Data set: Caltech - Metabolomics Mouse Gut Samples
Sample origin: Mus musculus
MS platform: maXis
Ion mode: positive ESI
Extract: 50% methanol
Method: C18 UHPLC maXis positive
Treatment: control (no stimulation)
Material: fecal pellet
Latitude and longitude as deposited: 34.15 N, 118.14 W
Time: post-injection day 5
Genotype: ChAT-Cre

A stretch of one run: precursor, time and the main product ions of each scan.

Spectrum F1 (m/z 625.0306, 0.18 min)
393.971 3
477.990 5
540.007 12
558.018 4
622.029 100
623.032 19

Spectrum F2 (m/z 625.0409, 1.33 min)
475.996 3
477.989 4
540.006 13
558.018 4
622.029 100
623.032 21

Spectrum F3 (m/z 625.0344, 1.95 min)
477.990 5
540.006 12
558.018 4
622.029 100
623.032 19

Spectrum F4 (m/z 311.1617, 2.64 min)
111.056 8
175.085 6
176.057 7
193.098 17
209.131 6
211.107 34
212.111 8
293.149 7
309.180 19
311.161 100

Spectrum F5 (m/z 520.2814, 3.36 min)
107.049 7
112.112 8
149.060 7
206.118 100
207.125 9
220.135 21
277.189 17
425.244 35
426.247 9
520.281 37

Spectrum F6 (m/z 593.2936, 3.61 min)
148.078 13
164.071 19
166.086 17
287.139 18
307.166 11
311.140 56
312.144 25
313.158 21
452.217 100
453.221 34

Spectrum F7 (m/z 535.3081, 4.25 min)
371.172 4
535.310 100

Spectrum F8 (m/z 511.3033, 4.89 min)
511.302 100

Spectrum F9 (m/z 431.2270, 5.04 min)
173.135 14
175.148 17
431.230 100

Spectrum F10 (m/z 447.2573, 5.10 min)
387.162 10
389.251 22
390.253 9
427.238 5
447.257 100

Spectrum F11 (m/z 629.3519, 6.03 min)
111.007 5
225.109 10
357.151 5
427.231 30
428.235 5
629.353 100

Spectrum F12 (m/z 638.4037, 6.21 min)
134.060 100
135.064 13
147.120 7
152.072 84
153.075 14
205.160 13
441.343 7
469.331 15
470.327 6
487.344 8

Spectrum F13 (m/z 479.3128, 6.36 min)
405.161 10
479.312 100

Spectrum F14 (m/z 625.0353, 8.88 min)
477.990 5
540.006 12
558.017 3
622.029 100
623.031 18

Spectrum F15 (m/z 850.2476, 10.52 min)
223.066 16
281.055 15
299.063 30
300.065 18
355.072 100
356.072 39
357.068 15
359.031 24
371.104 43
429.088 25

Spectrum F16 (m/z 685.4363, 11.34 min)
519.261 2
685.436 100

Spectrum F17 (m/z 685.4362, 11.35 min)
685.435 100

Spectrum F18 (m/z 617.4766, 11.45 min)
393.973 11
413.978 10
415.968 13
475.996 14
477.994 13
540.008 52
558.014 12
559.520 100
560.520 34
561.515 10

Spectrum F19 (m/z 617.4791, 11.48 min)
393.975 27
413.970 20
415.982 14
475.990 21
477.992 39
540.010 100
558.018 34
559.518 80
560.522 48
615.572 27
